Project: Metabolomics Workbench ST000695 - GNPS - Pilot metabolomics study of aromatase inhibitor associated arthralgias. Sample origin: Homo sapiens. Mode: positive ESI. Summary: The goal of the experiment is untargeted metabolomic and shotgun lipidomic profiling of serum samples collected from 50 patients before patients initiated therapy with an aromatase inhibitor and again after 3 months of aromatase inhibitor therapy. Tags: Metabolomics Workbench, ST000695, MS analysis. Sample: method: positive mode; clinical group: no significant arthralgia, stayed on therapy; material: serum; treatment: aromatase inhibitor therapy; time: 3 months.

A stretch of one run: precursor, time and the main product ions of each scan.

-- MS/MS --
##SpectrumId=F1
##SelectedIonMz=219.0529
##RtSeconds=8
m/z | Intensity
--- | ---
203.1320 | 4
177.0369 | 5
176.9959 | 8
159.0228 | 17
158.9864 | 24
116.9808 | 7
98.9698 | 100
71.9487 | 5
56.9659 | 4
54.9831 | 2

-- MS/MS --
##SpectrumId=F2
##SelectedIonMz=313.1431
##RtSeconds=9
m/z | Intensity
--- | ---
313.1400 | 44
296.2270 | 8
296.2079 | 8
296.1956 | 8
253.0085 | 10
239.0766 | 9
205.0869 | 32
149.0220 | 100
119.0881 | 14
91.0553 | 80

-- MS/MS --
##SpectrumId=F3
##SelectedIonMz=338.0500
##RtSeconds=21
m/z | Intensity
--- | ---
288.0248 | 5
285.0451 | 14
283.0494 | 4
232.0419 | 6
179.0403 | 95
177.0435 | 100
105.0910 | 6
90.0608 | 3
88.0649 | 16
71.0382 | 18

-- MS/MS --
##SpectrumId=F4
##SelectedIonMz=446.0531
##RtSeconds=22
m/z | Intensity
--- | ---
342.0411 | 8
340.0464 | 56
338.0503 | 45
287.0442 | 47
285.0475 | 71
283.0494 | 12
232.0452 | 11
181.0353 | 22
179.0398 | 100
177.0429 | 76

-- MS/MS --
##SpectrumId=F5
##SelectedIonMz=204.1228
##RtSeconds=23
m/z | Intensity
--- | ---
204.1210 | 100
162.9562 | 22
144.0990 | 7
121.9768 | 4
121.9666 | 6
120.9661 | 19
85.0287 | 47
80.9477 | 40
60.0824 | 7

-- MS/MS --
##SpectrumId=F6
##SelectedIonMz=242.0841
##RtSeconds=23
m/z | Intensity
--- | ---
242.0869 | 100
182.0229 | 14
170.0591 | 5
160.0338 | 77
123.0668 | 12
122.0590 | 12
112.8953 | 30

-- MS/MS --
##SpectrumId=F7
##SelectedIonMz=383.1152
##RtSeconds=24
m/z | Intensity
--- | ---
300.9457 | 88
284.9718 | 50
218.9428 | 62
202.9682 | 31
136.9400 | 100
120.9661 | 10
112.8948 | 2

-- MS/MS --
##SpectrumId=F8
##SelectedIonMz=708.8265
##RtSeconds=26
m/z | Intensity
--- | ---
610.8531 | 100
528.8516 | 18
512.8707 | 75
430.8839 | 11
414.8957 | 39
332.8929 | 68
316.9186 | 56
234.9192 | 50
218.9411 | 13
136.9381 | 14

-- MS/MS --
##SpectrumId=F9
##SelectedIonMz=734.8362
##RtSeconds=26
m/z | Intensity
--- | ---
734.8398 | 100
636.8636 | 29
578.8994 | 11
570.8378 | 9
562.9375 | 11
554.8586 | 25
538.8891 | 18
456.8835 | 32
300.9430 | 10
292.8726 | 38

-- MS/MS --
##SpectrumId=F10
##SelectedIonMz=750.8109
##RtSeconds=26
m/z | Intensity
--- | ---
750.8127 | 100
652.8257 | 52
594.8864 | 18
570.8239 | 41
554.8562 | 32
472.8551 | 59
390.8525 | 24
316.9211 | 23
292.8758 | 65
136.9388 | 18

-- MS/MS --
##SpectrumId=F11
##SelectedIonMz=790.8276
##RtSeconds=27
m/z | Intensity
--- | ---
790.8329 | 100
692.8455 | 46
610.8455 | 61
594.8790 | 64
512.8716 | 67
496.8976 | 69
414.8968 | 40
332.8936 | 51
316.9187 | 75
234.9170 | 33

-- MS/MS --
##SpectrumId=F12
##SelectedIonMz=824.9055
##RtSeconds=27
m/z | Intensity
--- | ---
824.9065 | 100
726.9243 | 23
644.9294 | 29
562.9278 | 36
546.9467 | 19
480.9279 | 33
464.9517 | 36
316.9223 | 32
300.9448 | 45
218.9418 | 18

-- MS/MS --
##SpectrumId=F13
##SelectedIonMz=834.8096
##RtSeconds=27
m/z | Intensity
--- | ---
834.8087 | 100
785.4573 | 90
774.7549 | 28
736.8457 | 38
654.8416 | 25
572.8522 | 31
556.8519 | 32
316.9215 | 46
294.8699 | 50
292.8753 | 46

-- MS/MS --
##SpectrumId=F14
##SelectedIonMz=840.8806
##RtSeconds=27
m/z | Intensity
--- | ---
840.8822 | 100
660.9045 | 40
578.9018 | 53
562.9284 | 64
496.8954 | 29
480.9228 | 50
464.9539 | 31
398.9201 | 17
316.9199 | 45
300.9458 | 33

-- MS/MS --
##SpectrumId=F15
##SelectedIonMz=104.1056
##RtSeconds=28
m/z | Intensity
--- | ---
104.1093 | 100
60.0840 | 26
59.0733 | 1
58.0680 | 21
56.0588 | 1

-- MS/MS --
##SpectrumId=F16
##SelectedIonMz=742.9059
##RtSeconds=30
m/z | Intensity
--- | ---
742.9155 | 100
546.9388 | 18
316.9256 | 27
300.9424 | 76
284.9742 | 26
218.9435 | 90
136.9381 | 27
101.1106 | 8

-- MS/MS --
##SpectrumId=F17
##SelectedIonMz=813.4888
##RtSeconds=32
m/z | Intensity
--- | ---
813.4895 | 54
454.1737 | 11
453.1633 | 10
427.1365 | 100
426.1391 | 51
425.1354 | 36

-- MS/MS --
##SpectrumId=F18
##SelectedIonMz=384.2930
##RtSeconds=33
m/z | Intensity
--- | ---
384.2930 | 58
367.2710 | 100
288.9371 | 6
235.1520 | 8
226.0985 | 10
189.1490 | 19
180.1022 | 7
159.1344 | 11
119.0815 | 5
89.0593 | 14

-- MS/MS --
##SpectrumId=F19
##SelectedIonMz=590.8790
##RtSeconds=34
m/z | Intensity
--- | ---
590.8767 | 100
582.3605 | 4
145.1235 | 4
89.0589 | 8

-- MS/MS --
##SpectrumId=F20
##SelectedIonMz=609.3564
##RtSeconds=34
m/z | Intensity
--- | ---
609.3568 | 100
600.8989 | 1
453.1801 | 3
453.1646 | 1
437.2093 | 1
324.0994 | 1
195.0784 | 1
195.0352 | 34
134.9832 | 1
116.9670 | 3

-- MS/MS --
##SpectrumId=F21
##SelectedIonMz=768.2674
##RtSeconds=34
m/z | Intensity
--- | ---
483.1559 | 26
454.1721 | 42
453.1668 | 100
425.1457 | 56
425.1300 | 36
415.2086 | 16
354.2065 | 22
189.1461 | 5

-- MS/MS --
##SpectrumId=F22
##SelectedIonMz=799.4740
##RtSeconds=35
m/z | Intensity
--- | ---
799.4786 | 100
514.3204 | 4
456.1761 | 4
455.1787 | 1
454.1675 | 1
453.1996 | 1
453.1680 | 12
385.1982 | 3
385.1573 | 1

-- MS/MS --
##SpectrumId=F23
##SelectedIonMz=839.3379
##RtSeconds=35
m/z | Intensity
--- | ---
839.3407 | 12
453.1662 | 100
425.1342 | 30

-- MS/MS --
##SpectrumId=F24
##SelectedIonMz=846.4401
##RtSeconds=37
m/z | Intensity
--- | ---
846.4401 | 16
432.2369 | 41
415.2101 | 100
281.1374 | 6
135.0798 | 3
119.0854 | 11

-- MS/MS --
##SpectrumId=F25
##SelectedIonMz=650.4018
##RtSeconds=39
m/z | Intensity
--- | ---
650.4061 | 100
648.1530 | 3
456.1853 | 7
456.1576 | 8
455.1676 | 7
438.1966 | 3
415.2279 | 9
415.2089 | 21
219.1746 | 50
119.0854 | 10

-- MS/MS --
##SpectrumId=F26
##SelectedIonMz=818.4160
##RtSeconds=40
m/z | Intensity
--- | ---
818.4265 | 7
432.2374 | 39
415.2114 | 100
404.2052 | 17
387.1802 | 21
295.1094 | 3
281.1340 | 4
267.1245 | 2
135.0775 | 3
119.0856 | 10

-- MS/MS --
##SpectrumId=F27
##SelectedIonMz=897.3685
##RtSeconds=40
m/z | Intensity
--- | ---
897.3649 | 21
483.1669 | 72
481.1521 | 3
453.1673 | 100

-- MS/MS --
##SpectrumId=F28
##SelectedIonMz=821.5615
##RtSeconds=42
m/z | Intensity
--- | ---
453.1634 | 100
437.1929 | 55
433.2354 | 14
418.2148 | 24
417.2147 | 24
416.2139 | 37
415.2105 | 19
407.1843 | 25
407.1270 | 17
388.1902 | 12

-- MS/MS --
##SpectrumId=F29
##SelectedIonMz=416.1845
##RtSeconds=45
m/z | Intensity
--- | ---
282.1420 | 3
136.0836 | 6
135.0804 | 10
133.0644 | 3
120.0891 | 56
119.0860 | 100
91.0554 | 2

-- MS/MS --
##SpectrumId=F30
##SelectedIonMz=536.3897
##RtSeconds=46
m/z | Intensity
--- | ---
536.3885 | 64
534.5950 | 7
527.8828 | 8
527.8722 | 12
519.2272 | 5
519.2090 | 5
454.1667 | 100
453.1597 | 13
438.1916 | 9
89.0579 | 8

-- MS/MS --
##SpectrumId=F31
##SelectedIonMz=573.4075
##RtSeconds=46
m/z | Intensity
--- | ---
564.8915 | 6
556.4180 | 5
513.1772 | 100
453.1550 | 28
437.1982 | 2
379.1038 | 12
319.0828 | 3
289.0699 | 4
185.0058 | 3
145.1265 | 3

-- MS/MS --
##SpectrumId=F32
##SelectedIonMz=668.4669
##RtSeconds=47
m/z | Intensity
--- | ---
668.4680 | 100
659.9454 | 11
474.2646 | 14
473.2668 | 8
254.0872 | 4
253.0875 | 3
191.1315 | 3
189.1491 | 4
177.1083 | 3
89.0613 | 3

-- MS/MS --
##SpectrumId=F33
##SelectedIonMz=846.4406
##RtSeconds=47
m/z | Intensity
--- | ---
846.4357 | 11
432.2369 | 34
415.2103 | 100
281.1378 | 5
135.0799 | 2
119.0857 | 9

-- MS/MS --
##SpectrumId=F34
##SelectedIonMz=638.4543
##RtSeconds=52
m/z | Intensity
--- | ---
638.4565 | 100
636.4005 | 2
629.9428 | 11
203.1615 | 2
189.1437 | 2
159.1375 | 2
147.1017 | 3
145.1224 | 2
133.0870 | 2
131.1038 | 2

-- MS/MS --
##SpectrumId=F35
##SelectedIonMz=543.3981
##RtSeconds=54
m/z | Intensity
--- | ---
543.3972 | 100
534.8862 | 26
526.1840 | 33
487.1063 | 62
483.1588 | 7
483.1397 | 6
470.1185 | 16
469.1266 | 5
469.1141 | 11
437.1940 | 42

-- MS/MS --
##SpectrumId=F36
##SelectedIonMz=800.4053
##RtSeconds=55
m/z | Intensity
--- | ---
800.4033 | 38
791.5532 | 9
460.2855 | 13
432.2384 | 39
415.2081 | 100
386.2087 | 34
369.1824 | 58
313.1158 | 17
145.1212 | 7
119.0841 | 7

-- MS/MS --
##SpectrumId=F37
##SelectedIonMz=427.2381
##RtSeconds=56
m/z | Intensity
--- | ---
427.2355 | 100
410.3171 | 4
289.9377 | 3
161.1334 | 2
160.1424 | 2
89.0578 | 3
59.0622 | 37

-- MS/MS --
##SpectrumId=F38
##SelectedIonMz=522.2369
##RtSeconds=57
m/z | Intensity
--- | ---
522.2385 | 13
505.2147 | 5
466.1777 | 2
449.1472 | 100
393.0849 | 35
337.0239 | 8
260.9906 | 5

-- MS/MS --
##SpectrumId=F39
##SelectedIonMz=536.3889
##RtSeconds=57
m/z | Intensity
--- | ---
536.3869 | 100
527.8681 | 7
519.2359 | 10
501.3896 | 46
454.1645 | 21
451.1698 | 15
393.0809 | 9
277.2144 | 9
205.1661 | 7
89.0615 | 9

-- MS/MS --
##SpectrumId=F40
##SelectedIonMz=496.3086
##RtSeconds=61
m/z | Intensity
--- | ---
496.3072 | 100
479.3659 | 22
437.2114 | 9
437.1834 | 12
423.0858 | 15
397.2020 | 42
283.1701 | 7
197.1840 | 2
184.0734 | 4
100.1138 | 15

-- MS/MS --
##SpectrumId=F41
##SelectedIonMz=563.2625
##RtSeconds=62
m/z | Intensity
--- | ---
563.2649 | 100
557.4025 | 1
527.2916 | 4
195.0352 | 41
59.0625 | 16

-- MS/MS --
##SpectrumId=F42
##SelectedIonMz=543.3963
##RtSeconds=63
m/z | Intensity
--- | ---
543.4008 | 100
534.8810 | 18
526.4005 | 7
526.1827 | 21
525.3170 | 13
487.1011 | 8
470.1186 | 11
185.0800 | 7
184.0727 | 38
104.1083 | 6

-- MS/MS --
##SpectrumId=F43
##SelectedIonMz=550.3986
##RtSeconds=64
m/z | Intensity
--- | ---
550.4021 | 100
541.8938 | 35
533.3791 | 6
533.2211 | 4
515.3725 | 10
505.2319 | 5
494.2014 | 6
477.1777 | 12
449.1531 | 6
159.1373 | 5

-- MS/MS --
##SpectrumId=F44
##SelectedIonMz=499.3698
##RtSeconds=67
m/z | Intensity
--- | ---
499.3731 | 100
490.8601 | 88
314.7341 | 10
147.1011 | 4
115.1151 | 5
103.0770 | 6
59.0510 | 14

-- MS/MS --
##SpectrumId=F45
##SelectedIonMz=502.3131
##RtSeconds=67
m/z | Intensity
--- | ---
502.3070 | 100
457.2542 | 14
439.3240 | 8
439.2567 | 22
263.2318 | 9
263.1271 | 27
261.1143 | 22
161.1317 | 14
119.0865 | 26
88.0780 | 9

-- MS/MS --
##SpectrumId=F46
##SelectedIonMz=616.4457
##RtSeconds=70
m/z | Intensity
--- | ---
616.4454 | 100
607.9235 | 11
599.4235 | 7
581.3893 | 1
177.1148 | 2
175.1357 | 5
159.1377 | 2
145.0830 | 1
133.0863 | 3
89.0628 | 4

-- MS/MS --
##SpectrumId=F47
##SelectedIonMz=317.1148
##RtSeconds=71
m/z | Intensity
--- | ---
317.1154 | 100
300.2602 | 18
299.2564 | 8
282.2567 | 20
264.2403 | 9
256.9686 | 6
256.9535 | 7
196.9536 | 5
196.9101 | 6
147.1280 | 4

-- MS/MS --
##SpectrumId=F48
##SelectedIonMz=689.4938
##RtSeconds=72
m/z | Intensity
--- | ---
275.2776 | 100
274.2814 | 83
274.2650 | 33

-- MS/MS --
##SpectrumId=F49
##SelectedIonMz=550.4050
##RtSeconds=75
m/z | Intensity
--- | ---
550.4037 | 100
541.9031 | 14
541.8806 | 9
533.2906 | 8
533.2569 | 10
249.1756 | 9
159.1382 | 8
145.1219 | 4
119.0847 | 4
59.0534 | 8

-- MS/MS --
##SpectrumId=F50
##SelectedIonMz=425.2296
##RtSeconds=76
m/z | Intensity
--- | ---
379.2129 | 6
291.1660 | 100
249.1113 | 21
233.1162 | 20
187.1236 | 31
141.0955 | 29
135.0757 | 15
133.0768 | 11
133.0666 | 70
119.0848 | 27

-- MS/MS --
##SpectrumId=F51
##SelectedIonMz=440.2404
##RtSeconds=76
m/z | Intensity
--- | ---
423.3280 | 100
289.1402 | 39
273.1475 | 97
229.2159 | 4
133.0910 | 18
133.0641 | 42
100.1152 | 10
89.0623 | 5
85.1081 | 2

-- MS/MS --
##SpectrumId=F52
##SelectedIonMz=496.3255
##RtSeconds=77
m/z | Intensity
--- | ---
496.3264 | 100
479.1936 | 5
478.3074 | 2
461.3691 | 4
397.2156 | 5
283.1728 | 3
184.0721 | 11
133.0842 | 3
104.1100 | 7
100.1126 | 8

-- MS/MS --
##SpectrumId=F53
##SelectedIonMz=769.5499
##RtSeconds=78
m/z | Intensity
--- | ---
769.5397 | 100
761.0331 | 2
159.1364 | 4
103.0761 | 1

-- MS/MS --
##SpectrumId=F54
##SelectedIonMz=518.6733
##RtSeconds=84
m/z | Intensity
--- | ---
500.3870 | 21
487.7560 | 41
483.3462 | 81
455.1828 | 79
184.0699 | 100

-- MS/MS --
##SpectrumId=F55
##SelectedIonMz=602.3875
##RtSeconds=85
m/z | Intensity
--- | ---
602.3940 | 10
544.3368 | 100
526.3235 | 4
483.2465 | 2
184.0718 | 11
104.1075 | 4

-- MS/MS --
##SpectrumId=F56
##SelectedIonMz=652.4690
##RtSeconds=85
m/z | Intensity
--- | ---
652.4785 | 100
643.9698 | 4
643.9498 | 4
635.4068 | 4
635.3445 | 3
592.2873 | 3
520.3377 | 28
502.3146 | 4
195.0364 | 7
89.0620 | 3

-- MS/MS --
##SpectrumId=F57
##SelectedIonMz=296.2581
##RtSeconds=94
m/z | Intensity
--- | ---
279.2474 | 52
279.1873 | 16
279.1625 | 10
205.0807 | 9
184.0148 | 17
149.0235 | 100
148.0010 | 8
116.9657 | 14
87.0415 | 6
59.0528 | 5

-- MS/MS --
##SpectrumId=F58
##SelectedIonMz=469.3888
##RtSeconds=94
m/z | Intensity
--- | ---
469.3834 | 100
451.3918 | 9
451.3783 | 13
433.3655 | 59
415.3697 | 31
415.3540 | 80
397.3472 | 31
367.3579 | 18
327.2573 | 10
291.2357 | 18

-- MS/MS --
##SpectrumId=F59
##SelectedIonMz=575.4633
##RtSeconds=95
m/z | Intensity
--- | ---
557.4321 | 93
515.1917 | 22
459.2381 | 21
195.0358 | 93
184.0735 | 100
59.0628 | 11

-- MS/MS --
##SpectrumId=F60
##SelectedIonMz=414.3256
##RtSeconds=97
m/z | Intensity
--- | ---
397.3251 | 27
397.2971 | 100
397.2005 | 25
379.3210 | 14
312.1888 | 20
294.1831 | 36
271.1563 | 91
263.1237 | 13
121.0643 | 20
119.0869 | 15

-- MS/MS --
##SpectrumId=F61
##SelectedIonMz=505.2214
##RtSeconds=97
m/z | Intensity
--- | ---
364.2933 | 100
363.2987 | 50
59.0711 | 20
59.0628 | 58

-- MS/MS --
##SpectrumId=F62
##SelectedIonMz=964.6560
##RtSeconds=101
m/z | Intensity
--- | ---
534.2889 | 2
518.3199 | 100
496.3410 | 11
459.2507 | 9

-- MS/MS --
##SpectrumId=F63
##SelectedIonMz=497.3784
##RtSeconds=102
m/z | Intensity
--- | ---
495.7536 | 3
479.3329 | 44
420.2602 | 2
314.2762 | 6
185.0760 | 27
184.0734 | 100
124.9990 | 7
105.1107 | 6
104.1078 | 23
86.0973 | 5

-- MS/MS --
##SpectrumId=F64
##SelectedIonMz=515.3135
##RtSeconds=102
m/z | Intensity
--- | ---
515.3109 | 100
485.7724 | 7
478.3340 | 15
431.1918 | 4
329.2101 | 4
328.2027 | 2
313.2768 | 3
184.0686 | 3
162.9456 | 3
104.1094 | 6

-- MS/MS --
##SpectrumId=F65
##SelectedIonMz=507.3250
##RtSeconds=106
m/z | Intensity
--- | ---
507.3286 | 100
496.3361 | 96
478.3292 | 17
462.2883 | 10
459.2467 | 30
342.1870 | 8
313.2762 | 6
195.0355 | 19
184.0713 | 17
104.1078 | 16

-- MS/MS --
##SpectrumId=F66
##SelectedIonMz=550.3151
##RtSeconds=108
m/z | Intensity
--- | ---
550.3141 | 49
533.2858 | 100
413.1957 | 10
399.2156 | 6
309.1290 | 11
297.1353 | 6
237.1647 | 25
184.0734 | 8
133.0653 | 8
119.0864 | 38

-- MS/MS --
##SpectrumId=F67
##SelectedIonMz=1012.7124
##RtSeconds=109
m/z | Intensity
--- | ---
1012.7048 | 53
562.3240 | 3
544.3362 | 46
522.3543 | 7
522.3364 | 5
520.3278 | 3
518.3194 | 100
459.2466 | 14
104.1075 | 5

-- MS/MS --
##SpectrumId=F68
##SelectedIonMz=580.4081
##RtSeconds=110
m/z | Intensity
--- | ---
580.4067 | 17
522.3548 | 100
504.3414 | 6
184.0732 | 12
104.1081 | 3

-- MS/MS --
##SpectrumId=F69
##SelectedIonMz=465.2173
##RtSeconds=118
m/z | Intensity
--- | ---
331.1471 | 65
313.1342 | 8
281.1090 | 8
237.1649 | 29
235.1481 | 100
223.1495 | 8
220.1238 | 32
197.0731 | 12
131.0848 | 8
119.0859 | 15

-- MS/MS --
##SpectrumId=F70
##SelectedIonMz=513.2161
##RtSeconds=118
m/z | Intensity
--- | ---
513.2226 | 100
496.4102 | 6
495.4013 | 5
471.1534 | 3
457.1483 | 63
319.1864 | 4
250.9921 | 8
232.9806 | 12
195.0329 | 7
148.8922 | 3

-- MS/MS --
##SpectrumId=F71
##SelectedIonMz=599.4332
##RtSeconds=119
m/z | Intensity
--- | ---
599.4329 | 73
526.2833 | 2
470.2151 | 3
337.2048 | 22
319.1947 | 100
318.1754 | 2
59.0632 | 2

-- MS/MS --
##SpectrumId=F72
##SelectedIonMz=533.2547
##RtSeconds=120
m/z | Intensity
--- | ---
533.2567 | 28
474.2683 | 100
473.2618 | 28
328.2927 | 12
146.9805 | 8
105.1108 | 2
104.1075 | 12
59.0633 | 6

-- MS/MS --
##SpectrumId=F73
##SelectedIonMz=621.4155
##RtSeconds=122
m/z | Intensity
--- | ---
621.4235 | 100
576.1486 | 14
522.3489 | 8
505.2728 | 3
466.1872 | 4
341.1809 | 4
337.1976 | 3
319.1933 | 2
184.0687 | 11
133.0864 | 3

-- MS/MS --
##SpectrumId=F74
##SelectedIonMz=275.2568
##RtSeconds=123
m/z | Intensity
--- | ---
275.2592 | 49
256.9694 | 71
256.9610 | 68
217.0191 | 87
154.9782 | 98
136.9278 | 48
131.9595 | 70
113.9558 | 70
107.0758 | 100
98.9735 | 49

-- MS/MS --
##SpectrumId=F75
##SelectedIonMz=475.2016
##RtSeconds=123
m/z | Intensity
--- | ---
475.2058 | 21
440.3269 | 11
433.1533 | 100
377.0858 | 20
363.1669 | 10
335.1804 | 11
321.0248 | 12
279.1169 | 14
223.0520 | 11
195.0344 | 9

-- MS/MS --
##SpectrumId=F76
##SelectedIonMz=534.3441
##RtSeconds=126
m/z | Intensity
--- | ---
534.3400 | 77
489.2206 | 5
478.2214 | 5
475.2691 | 26
474.2693 | 6
433.1546 | 100
377.0941 | 14
335.1728 | 8
321.0273 | 5
104.1076 | 5

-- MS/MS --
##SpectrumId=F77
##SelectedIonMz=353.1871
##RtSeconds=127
m/z | Intensity
--- | ---
353.1871 | 100
336.2973 | 12
250.9946 | 4
232.9850 | 8
215.0818 | 5
211.0509 | 8
159.0175 | 5
147.1144 | 3
147.0807 | 3
83.0505 | 10

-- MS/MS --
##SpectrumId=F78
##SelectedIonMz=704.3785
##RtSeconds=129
m/z | Intensity
--- | ---
704.3719 | 7
554.2529 | 2
510.3552 | 100
510.3255 | 6
492.3375 | 4
184.0726 | 9
104.1097 | 3

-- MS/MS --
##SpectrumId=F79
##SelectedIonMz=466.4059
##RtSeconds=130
m/z | Intensity
--- | ---
466.4048 | 100
449.3619 | 30
431.3473 | 21
413.3426 | 25
403.3570 | 16
389.3373 | 7
371.3271 | 3
239.1555 | 6
239.1462 | 18
133.0896 | 8

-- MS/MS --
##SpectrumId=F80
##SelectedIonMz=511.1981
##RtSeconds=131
m/z | Intensity
--- | ---
511.1965 | 90
493.3449 | 37
492.3429 | 7
455.1341 | 33
328.2925 | 4
185.0775 | 23
184.0733 | 100
125.0002 | 5
105.1107 | 5
104.1081 | 23

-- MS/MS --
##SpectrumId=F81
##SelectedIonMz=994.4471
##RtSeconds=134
m/z | Intensity
--- | ---
994.4496 | 43
977.4630 | 2
977.4190 | 7
921.3572 | 10
865.3201 | 3
865.2845 | 5
506.2426 | 29
489.2156 | 100
433.1509 | 35
377.0927 | 21

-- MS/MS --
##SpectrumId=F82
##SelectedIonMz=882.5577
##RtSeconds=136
m/z | Intensity
--- | ---
550.3130 | 8
549.2916 | 3
533.2840 | 11
532.2790 | 11
531.2773 | 3
394.3531 | 100
377.3260 | 44
352.3114 | 3
195.1228 | 30
119.0889 | 2

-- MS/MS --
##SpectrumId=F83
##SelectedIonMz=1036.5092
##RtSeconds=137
m/z | Intensity
--- | ---
1036.5037 | 31
548.3001 | 39
531.2727 | 100
411.1785 | 3
397.2007 | 6
307.1157 | 2
263.1281 | 2
119.0868 | 3

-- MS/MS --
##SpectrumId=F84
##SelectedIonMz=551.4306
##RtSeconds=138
m/z | Intensity
--- | ---
551.4339 | 100
534.2819 | 68
491.2122 | 13
413.1948 | 8
400.2086 | 7
313.2055 | 43
295.1953 | 89
238.1622 | 7
120.0886 | 7
119.0855 | 14

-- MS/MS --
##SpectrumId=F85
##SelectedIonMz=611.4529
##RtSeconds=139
m/z | Intensity
--- | ---
611.4496 | 18
594.4821 | 24
576.4678 | 21
569.4396 | 14
558.4643 | 12
551.4343 | 98
404.3611 | 6
313.2063 | 40
295.1935 | 100
279.2332 | 9

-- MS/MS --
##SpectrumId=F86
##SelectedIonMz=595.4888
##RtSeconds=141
m/z | Intensity
--- | ---
595.4809 | 63
578.4814 | 13
577.4814 | 100
560.4763 | 44
559.4706 | 52
542.4717 | 11
435.3467 | 19
401.1924 | 25
391.3554 | 17
279.2296 | 13

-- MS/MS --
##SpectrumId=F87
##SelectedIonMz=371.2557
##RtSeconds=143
m/z | Intensity
--- | ---
371.2595 | 100
354.3362 | 3
313.1698 | 15
310.9871 | 10
268.2640 | 11
195.0346 | 26
156.9788 | 7
116.9696 | 16
59.0637 | 16

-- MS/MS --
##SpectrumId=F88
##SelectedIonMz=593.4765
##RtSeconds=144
m/z | Intensity
--- | ---
593.4710 | 100
576.4766 | 4
576.1536 | 3
575.4682 | 18
558.4572 | 23
557.4442 | 7
540.4562 | 3
533.3366 | 5
403.3617 | 5
399.3029 | 4

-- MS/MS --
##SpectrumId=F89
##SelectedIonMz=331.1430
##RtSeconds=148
m/z | Intensity
--- | ---
331.1476 | 100
314.1497 | 11
273.0103 | 34
235.1503 | 65
221.1003 | 11
220.1248 | 85
150.0283 | 22
149.0262 | 18
92.0601 | 13
91.0553 | 15

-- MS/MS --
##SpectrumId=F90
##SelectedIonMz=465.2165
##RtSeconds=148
m/z | Intensity
--- | ---
465.2213 | 29
447.3460 | 6
331.1455 | 100
313.1455 | 5
299.1285 | 7
251.1449 | 6
235.1470 | 72
223.1521 | 10
220.1262 | 21
119.0865 | 4

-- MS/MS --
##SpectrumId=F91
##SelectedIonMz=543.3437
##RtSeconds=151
m/z | Intensity
--- | ---
543.3466 | 100
513.8035 | 6
506.3618 | 12
506.2996 | 2
504.8054 | 2
477.2270 | 2
459.2098 | 2
341.3072 | 6
330.2101 | 3
104.1083 | 9

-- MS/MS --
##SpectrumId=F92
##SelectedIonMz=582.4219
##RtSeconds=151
m/z | Intensity
--- | ---
582.4269 | 14
524.3705 | 100
506.3604 | 7
300.2897 | 7
184.0732 | 11
104.1072 | 4

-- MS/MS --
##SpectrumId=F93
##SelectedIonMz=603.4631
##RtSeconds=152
m/z | Intensity
--- | ---
603.4639 | 88
339.2213 | 30
321.2106 | 100

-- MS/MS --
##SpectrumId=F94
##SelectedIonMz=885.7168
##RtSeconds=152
m/z | Intensity
--- | ---
885.7275 | 26
603.4659 | 100
603.2957 | 4
546.3570 | 4
524.3702 | 4
339.2191 | 16
321.2093 | 40

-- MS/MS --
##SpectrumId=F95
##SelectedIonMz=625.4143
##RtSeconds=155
m/z | Intensity
--- | ---
608.4837 | 18
590.4919 | 23
565.2554 | 28
563.3242 | 20
526.3743 | 36
524.3706 | 13
459.2240 | 14
343.2012 | 100
104.1081 | 40
59.0626 | 54

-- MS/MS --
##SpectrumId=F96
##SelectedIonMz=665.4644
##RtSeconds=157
m/z | Intensity
--- | ---
665.4576 | 100
638.2950 | 18
605.4713 | 82
605.4163 | 22
581.2424 | 20
525.3849 | 16
471.3348 | 29
341.2281 | 24
322.2153 | 23
100.1131 | 38

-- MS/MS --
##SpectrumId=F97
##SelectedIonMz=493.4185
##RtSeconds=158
m/z | Intensity
--- | ---
493.4141 | 100
476.3818 | 14
476.2912 | 26
451.1579 | 27
434.2636 | 12
420.2452 | 10
363.1868 | 13
307.1249 | 18
195.0316 | 17
59.0622 | 12

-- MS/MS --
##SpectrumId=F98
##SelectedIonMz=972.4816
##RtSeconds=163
m/z | Intensity
--- | ---
972.4780 | 21
654.3281 | 25
637.3022 | 100
581.2393 | 14

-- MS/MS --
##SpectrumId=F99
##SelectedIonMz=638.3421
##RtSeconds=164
m/z | Intensity
--- | ---
621.3057 | 5
582.2443 | 100
581.2391 | 16
526.1830 | 25
525.1759 | 8
470.1217 | 4
394.0893 | 5
393.0848 | 6
338.0265 | 3
337.0236 | 7

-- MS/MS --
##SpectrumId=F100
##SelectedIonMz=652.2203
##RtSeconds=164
m/z | Intensity
--- | ---
637.3170 | 9
635.2881 | 100
635.2451 | 3
582.2358 | 12
581.2355 | 4
526.1826 | 3
361.1573 | 5
337.0215 | 3
185.0782 | 2

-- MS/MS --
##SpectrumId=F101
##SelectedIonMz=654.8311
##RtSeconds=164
m/z | Intensity
--- | ---
638.3094 | 22
637.3009 | 100
582.2453 | 7
581.2399 | 80
525.1790 | 25
469.1174 | 5
393.0861 | 8
337.0233 | 8

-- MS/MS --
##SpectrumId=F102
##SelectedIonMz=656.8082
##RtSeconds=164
m/z | Intensity
--- | ---
656.8084 | 4
639.3095 | 100
638.3104 | 2
637.3024 | 20
583.2469 | 41
582.2416 | 10
581.2394 | 8
527.1842 | 8
526.1811 | 4
525.1814 | 3

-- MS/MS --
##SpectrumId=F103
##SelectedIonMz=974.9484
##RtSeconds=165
m/z | Intensity
--- | ---
974.9585 | 63
659.2826 | 71
656.3341 | 5
654.3285 | 24
640.3052 | 10
639.3002 | 21
638.3048 | 33
637.3016 | 100
583.2423 | 7
581.2440 | 17

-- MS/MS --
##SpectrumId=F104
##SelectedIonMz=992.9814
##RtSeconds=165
m/z | Intensity
--- | ---
992.9669 | 7
695.3531 | 69
682.3494 | 3
654.3314 | 23
637.3534 | 5
637.3044 | 100
581.2385 | 18
354.3450 | 2
354.3173 | 2
59.0635 | 2

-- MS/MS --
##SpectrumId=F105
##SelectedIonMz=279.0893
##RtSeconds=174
m/z | Intensity
--- | ---
279.0933 | 100
219.0554 | 19
201.0461 | 48
177.0092 | 13
173.0527 | 8
159.0346 | 21
158.9966 | 46
149.0226 | 41
116.9859 | 5
98.9761 | 75

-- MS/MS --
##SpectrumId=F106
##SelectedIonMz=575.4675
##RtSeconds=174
m/z | Intensity
--- | ---
575.4670 | 100
557.4526 | 23
531.2816 | 10
461.3602 | 32
447.3369 | 11
433.3297 | 9
433.3117 | 9
433.1558 | 49
377.1025 | 14
377.0851 | 11

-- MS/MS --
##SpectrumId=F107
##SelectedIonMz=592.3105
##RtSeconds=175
m/z | Intensity
--- | ---
575.4616 | 37
575.2786 | 6
557.4554 | 37
539.4421 | 6
531.2681 | 13
433.1519 | 100
377.0919 | 48
321.0295 | 10
291.2360 | 4
279.2278 | 5

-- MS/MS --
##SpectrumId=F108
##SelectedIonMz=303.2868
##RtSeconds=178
m/z | Intensity
--- | ---
303.2898 | 100
199.0275 | 29
138.9680 | 65
107.0711 | 43
89.0654 | 20
59.0643 | 60
57.0713 | 12

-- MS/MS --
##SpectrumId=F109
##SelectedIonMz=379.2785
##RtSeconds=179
m/z | Intensity
--- | ---
379.2805 | 100
362.2536 | 21
344.2274 | 5
326.2343 | 13
319.1992 | 7
308.2141 | 10
216.9551 | 3
214.9531 | 17
172.9427 | 6
149.0267 | 11

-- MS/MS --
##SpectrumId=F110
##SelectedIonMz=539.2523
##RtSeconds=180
m/z | Intensity
--- | ---
539.2525 | 100
522.4156 | 5
483.1879 | 19
231.0758 | 11
184.0741 | 14
175.0156 | 11
159.0802 | 29
144.0563 | 4
131.0845 | 5
107.0497 | 8

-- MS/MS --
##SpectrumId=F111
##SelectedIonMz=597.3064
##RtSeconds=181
m/z | Intensity
--- | ---
597.3054 | 100
562.5032 | 2
561.4889 | 1
539.2488 | 1
537.2734 | 2
455.1297 | 1
317.2627 | 1
299.2484 | 1
195.0321 | 1
59.0629 | 11

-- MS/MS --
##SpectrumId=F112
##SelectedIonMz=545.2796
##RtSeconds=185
m/z | Intensity
--- | ---
435.1688 | 100
379.1033 | 14
229.0002 | 29
183.0401 | 20
165.0301 | 5

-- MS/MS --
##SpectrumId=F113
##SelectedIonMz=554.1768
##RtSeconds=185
m/z | Intensity
--- | ---
554.1786 | 29
537.1407 | 10
420.1777 | 8
371.1024 | 100
355.0682 | 82
285.0061 | 4
281.0497 | 36
266.9979 | 23
223.0626 | 29
207.0305 | 13

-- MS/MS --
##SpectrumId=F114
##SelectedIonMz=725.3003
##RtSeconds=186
m/z | Intensity
--- | ---
725.2938 | 34
195.0358 | 100
134.9758 | 6
116.9681 | 10

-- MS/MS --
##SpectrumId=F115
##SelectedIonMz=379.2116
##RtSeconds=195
m/z | Intensity
--- | ---
362.2762 | 13
362.2642 | 18
362.2495 | 60
344.2424 | 35
338.2063 | 21
326.2360 | 100
308.2256 | 33
307.2531 | 16
251.1976 | 41
149.0252 | 28

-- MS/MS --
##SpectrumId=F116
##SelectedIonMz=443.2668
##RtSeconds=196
m/z | Intensity
--- | ---
443.2652 | 35
401.2545 | 9
383.2715 | 3
383.2513 | 27
359.2522 | 3
359.2338 | 2
341.2347 | 35
327.2164 | 6
323.2267 | 100
309.2081 | 25

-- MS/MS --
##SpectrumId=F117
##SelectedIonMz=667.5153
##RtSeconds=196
m/z | Intensity
--- | ---
667.5163 | 100
626.1204 | 2
625.4958 | 2
607.4957 | 47
415.2834 | 2
383.2498 | 3
341.2341 | 15
327.2238 | 10
323.2234 | 40
309.2098 | 14

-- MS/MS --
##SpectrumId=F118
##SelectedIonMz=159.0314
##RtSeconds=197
m/z | Intensity
--- | ---
99.9811 | 13
98.9762 | 100
72.0473 | 3
56.9651 | 24
